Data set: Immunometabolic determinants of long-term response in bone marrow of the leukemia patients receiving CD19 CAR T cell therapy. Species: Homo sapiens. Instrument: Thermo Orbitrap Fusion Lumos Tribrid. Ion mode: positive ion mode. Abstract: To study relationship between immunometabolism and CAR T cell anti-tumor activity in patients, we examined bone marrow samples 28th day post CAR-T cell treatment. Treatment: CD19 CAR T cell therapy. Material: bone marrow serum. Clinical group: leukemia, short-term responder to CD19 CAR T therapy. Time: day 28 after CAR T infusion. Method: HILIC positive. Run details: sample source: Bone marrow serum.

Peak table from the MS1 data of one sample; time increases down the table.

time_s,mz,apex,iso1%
282,289.2569,2.5e5,-
282,426.3580,2.1e5,-
282,186.9938,2.0e5,-
282,718.5374,1.9e5,-
282,606.2849,1.7e5,-
282,112.0505,1.5e6,-
282,125.0709,1.0e6,-
282,178.2875,7.8e5,-
282,578.2544,3.0e5,41
282,264.1464,2.5e5,-
282,234.1490,1.8e5,-
283,258.2065,3.1e5,-
283,394.3527,2.2e5,-
283,664.4573,2.1e5,-
283,379.1747,1.5e5,-
284,102.1277,1.4e6,-
284,97.0760,7.9e5,-
284,716.5224,2.7e5,-
284,136.0620,1.6e5,-
284,88.0756,1.2e6,-
284,338.1577,2.4e5,-
284,319.2843,2.4e5,-
285,137.0505,1.7e6,-
285,264.1761,3.5e5,-
285,446.1809,2.1e5,-
285,139.0525,1.9e5,-
285,274.0879,1.9e5,-
285,491.2836,1.7e5,-
285,120.0807,1.4e6,-
285,675.5433,4.1e5,-
285,280.1544,2.6e5,-
285,373.9631,1.8e5,-
285,295.1374,1.7e5,-
285,350.3265,1.5e5,-
286,112.0505,1.5e6,-
286,137.0360,3.6e5,-
286,211.9929,2.6e5,-
286,268.9986,2.2e5,-
286,173.1325,1.6e5,-
286,86.0600,8.1e5,-
286,150.1125,1.9e5,-
286,191.0703,1.8e5,-
286,354.3369,1.6e5,-
287,220.1333,7.9e5,-
287,90.0549,5.7e5,-
287,88.0505,5.0e5,-
287,227.2007,2.5e5,-
287,80.0495,2.3e5,-
287,128.0706,2.1e5,-
287,169.0971,1.6e5,-
287,88.0756,1.0e6,-
287,170.1175,2.1e5,-
287,550.6286,1.8e5,-
287,212.1645,1.8e5,-
287,191.0816,1.6e5,-
288,119.0352,3.1e5,-
288,153.1387,2.1e5,-
289,112.0505,1.6e6,-
289,110.0349,4.5e5,-
289,261.1599,2.7e5,-
289,239.9943,2.6e5,-
289,397.9631,1.7e5,-
289,380.2290,1.7e5,-
289,137.0484,1.6e6,10
289,286.1035,1.5e6,15
289,137.1072,3.8e5,-
289,702.5624,3.6e5,-
289,137.0572,3.3e5,-
289,97.0396,2.3e5,-
289,424.3637,1.7e5,-
289,172.1332,1.6e5,-
289,496.4192,1.6e5,-
290,137.0394,6.1e5,-
290,262.1439,4.4e5,-
290,264.1429,2.8e5,-
290,335.2793,5.8e5,-
290,95.0855,2.3e5,-
290,163.9685,1.8e5,-
290,277.1547,1.8e5,-
291,120.0807,1.4e6,13
291,161.0709,4.2e5,-
291,137.0594,2.2e5,-
291,283.0788,1.8e5,-
291,175.0017,1.7e5,-
291,130.0863,1.6e5,-
292,279.0935,8.9e5,-
292,97.0760,7.4e5,-
292,704.5778,5.4e5,-
292,214.9875,2.4e5,-
292,676.5466,2.1e5,-
292,537.8788,1.6e5,-
292,114.0913,8.6e5,-
292,336.3111,2.5e5,-
292,127.0866,2.3e5,-
292,461.2072,1.6e5,-
292,107.0855,1.6e5,-
293,102.1277,1.4e6,-
293,130.1590,9.0e5,-
293,123.0804,3.7e5,-
293,416.2643,2.7e5,-
293,372.3108,2.0e5,-
293,100.1121,1.9e5,-
293,162.0662,8.2e5,-
293,305.2689,4.5e5,-
293,322.2953,3.8e5,-
293,91.0542,3.6e5,-
293,210.0091,2.4e5,-
293,366.3214,1.8e5,-
293,296.1318,1.5e5,-
294,74.0600,6.0e5,-
294,186.2217,2.0e5,-
294,208.9987,1.6e5,-
295,242.2845,2.2e5,-
295,200.2373,1.9e5,-
295,247.0883,1.6e5,-
295,227.1756,1.6e5,-
295,94.0651,1.6e5,-
296,253.0206,4.5e5,-
296,109.1012,2.0e5,-
296,124.0757,1.8e5,-
296,89.0597,1.6e5,-
296,202.2165,7.9e5,-
296,370.2952,5.6e5,-
296,221.1367,1.6e5,-
297,291.2532,7.8e5,-
297,191.1543,2.5e5,-
297,87.0917,2.0e5,-
297,199.9992,1.7e5,-
297,480.3449,1.5e6,26
297,88.0757,1.2e6,-
297,568.3395,8.7e5,-
297,242.2228,3.7e5,-
297,395.2064,2.6e5,-
297,176.1282,2.3e5,-
297,224.1758,2.1e5,-
297,363.1801,1.7e5,-
298,228.0198,7.3e5,-
298,368.2795,4.8e5,-
298,258.1087,4.4e5,-
298,198.1852,2.3e5,-
298,74.0983,2.1e5,-
298,438.2983,1.8e5,-
298,292.1182,1.8e5,-
298,276.1957,1.8e5,-
299,111.0553,5.1e5,-
299,206.1400,2.4e5,-
299,729.5905,2.3e5,-
299,388.2542,2.0e5,-
299,197.1285,2.0e5,-
299,214.2529,1.8e5,-
299,163.0502,1.8e5,-
299,267.1424,1.7e5,-
299,427.3610,1.7e5,-
299,605.2771,1.7e5,-
299,158.1539,1.1e6,-
299,274.2742,3.6e5,-
299,136.0618,2.2e5,-
299,198.0622,1.9e5,-
300,111.0917,3.4e5,-
300,108.0556,3.1e5,-
300,527.3796,2.6e5,-
300,97.0648,2.5e5,-
300,550.3865,2.0e5,-
300,290.2692,2.5e5,-
301,308.2798,5.7e5,-
301,482.4049,2.1e5,-
301,90.0913,1.8e5,-
301,248.1637,1.7e5,-
301,452.3945,1.6e5,-
301,199.1805,1.6e5,-
301,236.1760,1.5e5,-
301,139.1229,1.0e6,-
301,75.0997,6.0e5,-
301,155.9742,3.6e5,-
301,569.3428,3.6e5,-
301,213.1134,2.2e5,-
301,650.4384,1.7e5,-
302,120.0807,1.1e6,-
302,129.1022,6.7e5,-
302,570.3548,4.3e5,-
302,175.0867,3.3e5,-
302,548.3698,2.1e5,-
302,479.3326,1.7e5,-
302,197.1649,1.6e5,-
303,178.2900,8.2e5,-
303,113.0345,3.6e5,-
303,299.1393,2.0e5,-
303,337.1430,1.8e5,-
303,526.3770,1.5e6,-
303,158.1539,1.2e6,-
303,542.3226,9.7e5,-
303,152.0473,2.5e5,-
303,534.2955,2.3e5,-
303,169.0972,1.6e5,-
304,102.1277,1.7e6,7
304,219.1744,2.8e5,-
304,154.9774,1.6e5,-
304,134.0965,1.5e5,-
304,256.3000,5.7e5,-
304,356.2796,2.1e5,-
